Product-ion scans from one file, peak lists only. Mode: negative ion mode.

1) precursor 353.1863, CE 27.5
peak 96.9603 8
peak 135.0454 2
peak 141.1286 13
peak 155.1437 5
peak 163.1125 3
peak 191.0559 20
peak 249.2221 14
peak 295.2276 100
peak 296.2319 9
peak 353.1852 62

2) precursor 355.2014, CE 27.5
peak 61.9883 6
peak 97.0660 3
peak 116.9284 3
peak 122.0375 3
peak 135.0452 5
peak 163.0759 4
peak 163.1125 14
peak 164.0850 4
peak 177.0919 10
peak 179.1075 16
peak 183.0124 3
peak 191.1075 4
peak 217.8622 2
peak 251.2381 41
peak 252.2407 4
peak 265.1957 2
peak 297.2433 100
peak 298.1574 8
peak 298.2474 9
peak 328.2868 3
peak 337.2165 7
peak 340.2027 12
peak 355.1976 62

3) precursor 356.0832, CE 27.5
peak 59.0138 5
peak 61.9883 100
peak 71.0139 3
peak 89.0246 5
peak 113.0245 2
peak 153.0182 2
peak 179.0565 4
peak 338.1615 4

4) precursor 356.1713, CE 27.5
peak 61.9883 100

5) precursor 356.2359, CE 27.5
peak 59.0137 20
peak 61.9880 66
peak 121.0293 37
peak 192.9594 100
peak 204.1602 21
peak 212.7813 17
peak 296.1689 19

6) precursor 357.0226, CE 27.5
peak 71.0502 5
peak 87.0086 2
peak 87.0450 4
peak 115.0400 62
peak 159.0297 100
peak 160.0332 2
peak 170.9975 3
peak 173.0130 4
peak 196.9856 2
peak 211.0285 2
peak 214.9872 8
peak 229.0397 3
peak 239.0234 2
peak 241.0394 2
peak 259.0505 2
peak 313.0235 3

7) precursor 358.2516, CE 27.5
peak 52.9720 82
peak 55.9168 100
peak 63.8834 79
peak 67.0955 84
peak 165.9634 87

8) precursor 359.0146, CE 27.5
peak 59.0138 85
peak 157.0360 3
peak 174.9924 22
peak 201.0255 26
peak 217.0029 100
peak 218.0068 3
peak 359.0151 5

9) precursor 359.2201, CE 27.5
peak 59.0138 23
peak 277.2171 100
peak 278.2204 10
peak 359.2201 23

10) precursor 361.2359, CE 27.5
peak 59.0138 18
peak 279.2328 100
peak 280.2363 12
peak 361.2362 26

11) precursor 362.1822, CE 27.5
peak 59.0136 100
peak 61.9882 94
peak 85.1016 24
peak 306.6870 26
peak 314.8658 25
peak 358.0990 32

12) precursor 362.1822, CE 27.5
peak 59.0136 100
peak 61.9882 94
peak 85.1016 24
peak 306.6870 26
peak 314.8658 25
peak 358.0990 32

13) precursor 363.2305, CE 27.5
peak 61.9884 39
peak 64.9310 25
peak 68.9756 23
peak 91.0427 25
peak 116.9287 49
peak 116.9725 36
peak 294.1785 100
peak 295.2274 49

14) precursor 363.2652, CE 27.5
peak 60.0691 80
peak 62.8944 71
peak 112.8881 71
peak 152.9799 100
peak 277.8212 88
peak 337.7795 98

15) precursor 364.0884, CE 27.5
peak 59.0138 6
peak 61.9883 100
peak 71.0139 3
peak 78.9590 12
peak 96.9602 10
peak 96.9697 24
peak 167.0352 2

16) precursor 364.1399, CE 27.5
peak 61.9883 100

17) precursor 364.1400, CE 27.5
peak 59.0138 13
peak 61.9883 100
peak 121.0300 4
peak 285.1140 6
peak 329.2327 89

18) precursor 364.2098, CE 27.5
peak 141.1286 10
peak 155.1443 5
peak 249.2225 11
peak 250.2254 2
peak 295.2277 100
peak 296.2310 30
peak 364.2104 30

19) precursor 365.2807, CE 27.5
peak 275.2453 100
peak 293.2108 90
peak 327.7808 98

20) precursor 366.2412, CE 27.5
peak 59.0137 100
peak 61.9883 66
peak 75.9208 42
peak 134.0373 60
peak 173.0471 46
peak 193.0512 60
peak 202.9870 62
peak 289.1662 49
peak 297.1504 51
peak 366.2389 84

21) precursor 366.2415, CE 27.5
peak 59.0138 87
peak 60.9610 62
peak 61.9883 100
peak 107.9517 54
peak 121.0665 58
peak 143.9902 55
peak 176.1388 54
peak 306.8777 64

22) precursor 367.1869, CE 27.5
peak 54.0799 6
peak 59.0138 18
peak 61.9883 100
peak 75.9211 6
peak 127.8707 10
peak 142.9273 7
peak 144.1106 6
peak 174.9923 11
peak 192.9591 7
peak 202.9875 21
peak 217.0030 17
peak 268.9248 6

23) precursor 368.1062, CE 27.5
peak 89.0398 2
peak 93.0346 2
peak 111.0451 4
peak 117.0346 9
peak 118.0380 6
peak 134.0374 83
peak 135.0408 71
peak 136.0427 3
peak 149.0606 5
peak 150.0643 5
peak 155.0351 3
peak 156.0387 2
peak 173.0454 6
peak 174.0488 3
peak 191.0561 4
peak 192.0595 3
peak 193.0505 78
peak 194.0539 100
peak 195.0557 5
peak 368.1068 12

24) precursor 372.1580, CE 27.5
peak 64.8505 90
peak 67.8547 90
peak 68.7542 82
peak 70.7683 87
peak 71.0519 100
peak 84.0237 77
peak 96.2798 86
peak 110.8231 82

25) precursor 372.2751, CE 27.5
peak 57.9702 83
peak 128.8731 83
peak 279.2119 99
peak 312.9720 100
peak 353.6653 92

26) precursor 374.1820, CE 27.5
peak 59.0138 81
peak 61.9883 12
peak 71.0576 5
peak 174.9927 41
peak 199.9884 9
peak 217.0029 100

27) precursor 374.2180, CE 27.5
peak 59.0139 3
peak 61.9883 100

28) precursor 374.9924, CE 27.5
peak 59.0138 77
peak 132.9819 3
peak 174.9924 29
peak 201.0255 6
peak 217.0029 100
peak 218.0065 3
peak 374.9921 7

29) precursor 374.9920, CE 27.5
peak 59.0138 73
peak 132.9821 2
peak 174.9924 32
peak 217.0030 100
peak 218.0062 4
peak 374.9913 8

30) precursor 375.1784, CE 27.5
peak 61.9882 3
peak 96.0213 2
peak 99.9260 2
peak 124.0168 6
peak 152.0118 7
peak 234.9343 2
peak 265.1807 5
peak 293.1761 100
peak 294.1790 9

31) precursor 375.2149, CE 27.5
peak 80.9166 2
peak 96.9601 11
peak 99.9258 18
peak 139.1130 3
peak 191.1806 4
peak 247.2062 3
peak 293.2121 100
peak 294.2152 10

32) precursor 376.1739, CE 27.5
peak 59.0138 5
peak 61.9882 2
peak 71.0139 4
peak 89.0243 2
peak 135.0452 7
peak 232.1704 7
peak 250.1810 15
peak 276.1606 4
peak 288.1454 3
peak 294.1709 100
peak 295.1742 9
peak 334.1512 5

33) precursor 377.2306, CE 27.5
peak 80.9167 2
peak 99.9258 20
peak 141.1286 9
peak 155.1440 4
peak 249.2224 9
peak 295.2277 100
peak 296.2311 11
peak 377.2302 6

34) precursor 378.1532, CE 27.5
peak 96.0217 3
peak 124.0166 7
peak 152.0115 8
peak 166.0271 2
peak 265.1806 5
peak 293.1757 100
peak 294.1789 9
peak 378.1518 4

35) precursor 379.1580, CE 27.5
peak 84.9387 5
peak 99.9258 70
peak 100.9262 3
peak 100.9335 14
peak 115.9208 22
peak 116.9286 100
peak 117.9288 5
peak 375.1267 2
peak 379.1579 63

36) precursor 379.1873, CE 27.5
peak 71.0517 100
peak 91.9638 76
peak 97.9414 69
peak 182.8135 77

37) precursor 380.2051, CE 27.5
peak 61.9883 100
peak 295.2277 3
peak 380.2050 7

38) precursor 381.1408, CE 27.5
peak 59.9671 3
peak 74.9907 26
peak 91.0221 47
peak 93.0013 14
peak 93.0345 3
peak 159.0846 100
peak 160.0866 5
peak 161.0640 11
peak 365.1098 3

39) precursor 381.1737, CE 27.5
peak 61.9881 4
peak 79.9574 4
peak 84.9387 6
peak 90.0952 3
peak 96.9601 35
peak 99.9259 49
peak 100.9266 5
peak 100.9336 19
peak 109.8963 3
peak 115.9206 22
peak 116.9286 100
peak 117.9290 5
peak 148.9153 4
peak 218.8688 4
peak 221.1247 3
peak 229.2262 3
peak 236.9385 4
peak 281.9326 4
peak 381.1735 83

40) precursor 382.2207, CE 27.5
peak 61.9883 100
peak 84.0091 4
peak 251.2382 7
peak 297.2433 17
peak 298.2464 2
peak 382.2209 25

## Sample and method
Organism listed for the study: Stemona japonica
Instrument: Q Exactive
Data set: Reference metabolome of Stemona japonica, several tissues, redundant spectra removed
